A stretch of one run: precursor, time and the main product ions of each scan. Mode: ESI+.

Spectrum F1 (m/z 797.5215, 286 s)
**≤ 10 %** 146.948, 237.200, 311.244, 312.250, 473.302, 496.292, 497.288, 533.257, 543.291, 544.292, 592.270, 593.275, 795.517
**> 10 %** 184.046, 495.287, 797.523

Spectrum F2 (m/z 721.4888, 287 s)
**≤ 10 %** 127.002, 184.044, 211.180, 235.182, 285.224, 309.228, 310.231, 439.194, 447.286, 470.277, 471.284, 494.273, 495.264, 496.266, 551.324, 552.329, 607.389, 608.393, 663.454, 664.456, 685.440
**> 10 %** 469.274, 493.273, 721.489

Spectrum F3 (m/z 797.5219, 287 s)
**≤ 10 %** 90.996, 311.244, 496.292, 497.291, 543.290, 544.295, 615.441
**> 10 %** 184.045, 495.288, 797.522

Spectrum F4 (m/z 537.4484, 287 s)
**≤ 10 %** 235.108, 237.089
**> 10 %** 83.039, 95.042, 109.062, 133.065, 137.094, 195.075, 217.171, 221.089, 229.193, 251.031, 251.106, 282.261, 283.264, 285.226, 286.229, 299.285, 307.094, 309.230, 310.232, 363.166, 364.158, 442.216, 497.276, 498.279, 519.443, 520.446

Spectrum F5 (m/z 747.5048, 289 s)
**≤ 10 %** 184.045, 243.061, 309.227, 311.239, 312.246, 471.290, 494.276, 496.293, 497.294, 565.415
**> 10 %** 493.273, 495.288, 747.505

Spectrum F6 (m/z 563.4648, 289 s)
**≤ 10 %** 147.084, 335.248, 472.417
**> 10 %** 81.024, 83.041, 95.042, 109.061, 119.047, 121.063, 123.079, 133.065, 135.081, 137.097, 161.100, 177.133, 235.183, 282.259, 309.227, 310.230, 310.294, 311.243, 312.246, 471.417, 489.423, 545.452, 546.457, 561.396, 563.464

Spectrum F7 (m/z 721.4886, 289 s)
**≤ 10 %** 137.021, 184.046, 185.015, 278.171, 285.226, 286.226, 309.225, 311.243, 335.244, 439.201, 440.199, 447.287, 470.275, 494.278, 495.262, 496.268, 545.449, 551.327, 552.332, 559.424, 607.390, 608.393, 663.453, 664.463, 685.439
**> 10 %** 469.270, 493.271, 721.490

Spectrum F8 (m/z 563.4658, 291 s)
**≤ 10 %** 81.023, 119.047, 121.065, 137.098, 139.079, 189.137, 219.190, 282.260, 310.293, 336.248, 471.412, 546.461, 561.391, 563.467
**> 10 %** 95.043, 107.046, 109.062, 135.081, 149.100, 217.170, 235.182, 261.200, 285.224, 309.227, 311.243, 312.249, 335.243, 545.450

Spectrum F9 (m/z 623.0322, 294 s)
**≤ 10 %** 237.088, 287.928, 289.930, 290.910, 291.923, 311.928, 329.945, 351.948, 395.957, 457.975, 559.017, 621.412
**> 10 %** 331.939, 393.962, 413.966, 415.965, 455.980, 475.987, 477.983, 540.003, 541.002, 558.013, 623.031

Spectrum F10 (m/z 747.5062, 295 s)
**≤ 10 %** 135.083, 146.949, 243.061, 300.045, 307.213, 313.259, 492.260, 497.304, 498.309, 565.424, 689.424
**> 10 %** 184.045, 491.256, 747.506

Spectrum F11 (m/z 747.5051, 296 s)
**≤ 10 %** 86.052, 124.963, 146.950, 167.025, 215.156, 239.213, 300.041, 301.044, 302.043, 307.211, 313.262, 361.019, 469.269, 492.258, 497.305, 498.307, 565.423, 689.407
**> 10 %** 184.045, 491.258, 747.506

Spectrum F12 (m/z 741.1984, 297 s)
**≤ 10 %** 281.032
**> 10 %** 91.013, 167.024, 184.044, 185.048, 225.018, 239.072, 299.045, 300.044, 301.045, 307.212, 313.261, 344.961, 355.057, 359.018, 360.016, 361.014, 415.026, 429.080, 474.373, 495.266, 500.392, 545.452, 569.304, 597.489, 625.361, 738.625, 739.627

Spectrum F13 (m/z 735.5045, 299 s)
**≤ 10 %** 95.041, 123.003, 145.069, 163.980, 212.070, 236.137, 307.136, 309.227, 391.205, 393.170, 419.191, 433.184, 483.288, 500.393, 501.401, 595.470, 596.475, 597.492, 651.395, 732.549, 732.589, 733.375, 733.494, 733.546
**> 10 %** 184.044, 474.377, 493.270, 735.504

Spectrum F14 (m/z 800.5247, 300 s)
**≤ 10 %** 86.052, 164.963, 311.242, 596.474, 619.461, 743.454
**> 10 %** 146.948, 184.045, 595.471, 617.455, 618.459, 741.452, 742.456, 800.526

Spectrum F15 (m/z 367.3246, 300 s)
**> 10 %** 95.041, 121.064, 123.004, 123.042, 133.064, 137.023, 138.028, 139.076, 161.103, 179.037, 179.079, 183.038, 193.056, 194.066, 195.037, 197.049, 209.056, 223.069, 235.067, 235.112, 237.086, 238.092, 247.147, 293.117, 293.157, 295.135, 307.138, 365.183

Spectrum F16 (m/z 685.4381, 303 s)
**≤ 10 %** 121.066, 123.003, 123.040, 123.082, 131.044, 137.023, 139.040, 165.057, 179.043, 183.031, 195.070, 209.053, 269.118, 307.142, 327.167, 329.140, 343.170, 367.160, 371.154, 397.159, 553.331, 554.349, 601.258, 682.572, 683.340, 683.443, 683.559
**> 10 %** 685.440

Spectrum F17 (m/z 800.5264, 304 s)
**≤ 10 %** 86.051, 164.963, 311.243, 312.245, 439.211, 474.160, 524.201, 593.276, 596.477, 619.460, 743.455
**> 10 %** 146.948, 184.045, 595.471, 617.455, 618.458, 741.449, 742.457, 800.524

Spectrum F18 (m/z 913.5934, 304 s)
**≤ 10 %** 197.056, 205.101, 209.049, 251.067, 311.242, 313.266, 314.266, 315.266, 347.088, 381.177, 504.232, 531.235, 550.494, 591.260, 592.261, 607.258, 608.258, 633.246, 657.345, 658.353, 659.358, 660.361, 751.533, 752.530, 911.482, 911.564, 911.673
**> 10 %** 913.593

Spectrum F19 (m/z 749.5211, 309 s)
**≤ 10 %** 184.045, 311.245, 473.303, 496.290
**> 10 %** 495.288, 749.520

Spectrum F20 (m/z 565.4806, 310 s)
**≤ 10 %** 95.044, 97.059, 109.062, 121.063, 149.099, 219.184, 237.199, 282.261, 313.257, 548.472, 565.487
**> 10 %** 135.081, 311.243, 312.247, 547.470

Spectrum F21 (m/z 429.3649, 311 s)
**≤ 10 %** 135.044, 137.061, 166.064, 175.083, 219.115
**> 10 %** 149.063, 163.081, 165.060, 177.062, 191.079, 205.097, 429.365

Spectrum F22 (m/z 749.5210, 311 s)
**≤ 10 %** 90.996, 184.045, 309.227, 311.239, 313.261, 494.276, 495.285, 496.291, 497.304, 498.310, 521.306
**> 10 %** 493.272, 749.521

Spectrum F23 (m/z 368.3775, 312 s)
**≤ 10 %** 85.019, 115.034, 123.004, 124.052, 209.056, 235.108, 256.247
**> 10 %** 130.123, 179.040, 237.088, 312.311, 368.379

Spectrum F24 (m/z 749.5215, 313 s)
**≤ 10 %** 146.948, 184.045, 239.215, 243.068, 309.227, 313.258, 494.276, 495.282, 497.304, 498.306
**> 10 %** 493.273, 749.521

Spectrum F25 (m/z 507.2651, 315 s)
**≤ 10 %** 95.043, 123.080, 195.981, 209.052, 269.021, 312.243, 351.240, 413.199, 505.323
**> 10 %** 176.963, 194.976, 311.243, 313.259, 314.265, 505.251, 507.260

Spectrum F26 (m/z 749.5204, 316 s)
**≤ 10 %** 86.051, 88.067, 123.002, 123.079, 146.947, 178.066, 185.011, 185.051, 237.088, 239.218, 243.060, 278.175, 309.232, 313.260, 314.264, 409.215, 494.274, 495.280, 497.305, 498.308, 545.448, 567.438, 568.444, 691.427, 747.509
**> 10 %** 184.045, 493.274, 749.521

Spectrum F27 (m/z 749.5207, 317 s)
**≤ 10 %** 86.051, 88.072, 146.947, 203.029, 235.109, 309.229, 313.258, 494.277, 495.291, 497.303, 498.303, 545.452, 546.458, 565.426, 567.434, 568.435, 691.431, 692.424
**> 10 %** 184.045, 493.271, 749.521

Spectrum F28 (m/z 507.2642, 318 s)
**≤ 10 %** 176.963, 195.983, 239.214, 312.244, 505.307, 507.258
**> 10 %** 194.977, 311.240, 313.259, 314.265, 429.313, 505.249

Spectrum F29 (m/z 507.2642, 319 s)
**≤ 10 %** 505.244, 505.330, 507.262
**> 10 %** 176.962, 194.976, 311.243, 313.260, 314.264, 429.312

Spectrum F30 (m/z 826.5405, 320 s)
**≤ 10 %** 86.051, 87.056, 123.006, 151.040, 164.962, 166.066, 185.051, 195.072, 263.216, 295.138, 295.174, 769.475, 823.423
**> 10 %** 146.949, 165.081, 184.045, 337.258, 465.237, 621.488, 622.497, 643.470, 644.473, 645.479, 767.469, 768.468, 826.541

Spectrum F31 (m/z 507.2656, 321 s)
**≤ 10 %** 85.056, 109.063, 123.005, 165.098, 195.980, 196.981, 209.053, 251.104, 257.226, 267.102, 311.243, 312.247, 413.198
**> 10 %** 176.963, 194.976, 313.259, 314.265, 429.309, 505.250, 505.334, 507.267

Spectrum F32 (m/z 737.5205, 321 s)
**≤ 10 %** 84.984, 203.026, 237.195, 299.240, 311.240, 473.308, 474.369, 481.267, 483.287, 484.291, 496.289, 497.295, 509.301, 575.463, 597.484
**> 10 %** 495.288, 737.520

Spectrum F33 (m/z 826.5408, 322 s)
**≤ 10 %** 86.053, 164.961, 166.067, 181.052, 337.258, 465.229, 484.296, 524.305, 527.234, 529.250, 645.471, 737.521, 769.470
**> 10 %** 146.948, 184.044, 621.484, 622.487, 643.471, 644.476, 738.523, 739.527, 767.465, 768.471, 826.539

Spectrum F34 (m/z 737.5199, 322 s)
**≤ 10 %** 184.047, 203.025, 227.180, 236.125, 237.201, 299.243, 311.242, 474.375, 483.288, 484.288, 496.289, 497.298, 500.388, 509.302, 597.495, 735.436
**> 10 %** 495.288, 737.520

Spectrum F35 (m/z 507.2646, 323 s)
**≤ 10 %** 95.042
**> 10 %** 176.962, 194.976, 311.243, 313.259, 314.262, 505.244

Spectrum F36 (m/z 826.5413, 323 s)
**≤ 10 %** 86.051, 124.048, 164.963, 165.084, 166.070, 211.069, 487.222, 622.492, 623.483, 641.451, 645.484, 769.460
**> 10 %** 146.948, 184.045, 593.267, 621.484, 643.469, 644.470, 767.468, 768.469, 826.539

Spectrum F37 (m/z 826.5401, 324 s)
**≤ 10 %** 86.052, 164.959, 165.082, 166.067, 181.056, 337.262, 465.242, 524.301, 529.248, 533.252, 593.280, 645.491, 769.469
**> 10 %** 146.949, 184.045, 621.482, 622.489, 643.469, 644.474, 767.465, 768.472, 826.539

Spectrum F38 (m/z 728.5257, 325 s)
**≤ 10 %** 185.048
**> 10 %** 184.045, 685.436, 686.439

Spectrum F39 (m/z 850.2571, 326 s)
**≤ 10 %** 91.014, 149.013, 224.041, 239.073, 285.995, 297.067, 301.043, 358.058, 361.014, 431.079
**> 10 %** 167.025, 223.040, 225.020, 284.993, 299.045, 300.047, 355.057, 356.059, 357.056, 359.016, 360.018, 371.091, 372.092, 373.078, 429.082, 430.081, 445.114

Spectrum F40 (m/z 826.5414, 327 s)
**≤ 10 %** 86.051, 165.083, 185.046, 211.078, 237.089, 339.167, 341.148, 351.201, 421.244, 425.206, 529.248, 622.490, 765.454
**> 10 %** 146.948, 164.961, 166.065, 184.045, 197.053, 263.214, 337.261, 465.228, 621.483, 643.469, 644.472, 645.480, 767.467, 768.472, 826.543

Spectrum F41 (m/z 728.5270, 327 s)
**≤ 10 %** 185.049
**> 10 %** 184.045, 685.438, 686.441

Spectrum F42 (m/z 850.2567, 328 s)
**≤ 10 %** 91.014, 224.042, 239.075, 285.994, 286.989, 297.066, 301.042, 303.007, 341.005, 361.013, 415.032, 430.081, 445.113
**> 10 %** 167.024, 223.039, 225.019, 284.991, 299.045, 300.046, 355.057, 356.060, 357.055, 359.017, 360.016, 371.092, 372.091, 373.075, 429.083

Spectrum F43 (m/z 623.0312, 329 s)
**≤ 10 %** 289.926, 309.157, 309.936, 331.940, 333.935, 349.951, 351.950, 352.931, 394.968, 395.952, 413.969, 415.963, 457.982, 478.985, 621.409
**> 10 %** 393.961, 455.980, 475.989, 477.982, 540.004, 541.004, 558.016, 623.032

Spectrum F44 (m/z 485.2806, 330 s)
**≤ 10 %** 95.042, 181.054, 209.053, 257.230
**> 10 %** 154.978, 311.241, 313.259, 314.261

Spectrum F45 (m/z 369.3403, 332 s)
**≤ 10 %** 93.027, 162.106, 189.137, 259.221
**> 10 %** 81.024, 95.043, 97.060, 105.029, 107.045, 109.061, 119.048, 121.063, 123.079, 133.065, 135.081, 145.068, 147.083, 149.099, 159.086, 161.101, 163.113, 173.103, 175.119, 187.121, 201.137, 215.156, 243.191, 369.343

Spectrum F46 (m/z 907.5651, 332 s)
**≤ 10 %** 91.015, 460.175, 461.193, 536.228, 551.227, 558.249, 561.209, 581.227, 609.240, 610.243, 611.244, 612.253, 905.585, 907.566
**> 10 %** 253.117, 535.231, 579.223, 580.227, 627.244, 628.246, 629.261, 630.259

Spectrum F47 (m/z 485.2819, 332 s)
**≤ 10 %** 98.942, 123.002, 172.991, 209.052, 237.086, 257.225, 415.214
**> 10 %** 154.980, 311.241, 313.258, 314.263

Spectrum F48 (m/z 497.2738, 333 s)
**≤ 10 %** 111.040, 121.024, 123.005, 123.044, 124.008, 153.060, 165.020, 177.058, 181.053, 193.058, 195.073, 197.054, 223.071, 237.089, 251.106, 269.081, 309.103, 365.184, 379.163, 436.235, 437.195, 495.417, 495.557
**> 10 %** 235.107, 441.209, 442.211, 494.554, 497.274

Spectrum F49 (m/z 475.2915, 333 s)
**≤ 10 %** 325.108, 419.230, 473.335
**> 10 %** 251.027, 252.029, 307.095, 308.097, 363.161, 364.164

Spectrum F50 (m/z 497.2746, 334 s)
**≤ 10 %** 123.005, 123.042, 153.021, 181.054, 193.057, 195.073, 209.053, 223.070, 237.091, 251.108, 265.087, 281.082, 291.137, 293.123, 295.134, 307.134, 348.210, 351.161, 365.178, 367.162, 385.134, 386.140, 437.199, 494.558, 495.252
**> 10 %** 441.211, 442.213, 497.276

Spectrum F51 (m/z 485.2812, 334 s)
**≤ 10 %** 83.041, 95.043, 123.005, 172.990, 237.091, 312.242, 483.255
**> 10 %** 154.977, 311.240, 313.259, 314.262

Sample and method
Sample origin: Pseudo-nitzschia multistriata
Mass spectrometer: impact HD
Study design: and exo-metabolomes of different Pseudo-nitzschia multistriata diatom strains were profiled by LC-MS/MS. Cell pellets (endometabolome) and culture medium extracts (exometabolome) from many strains were analysed, together with medium blanks and QC runs.
Run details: material: cells (endometabolome)
Dataset: Pseudo-nitzschia multistriata
Tags: Pseudo-nitzschia, Natural Products, Endometabolome, Exometabolome
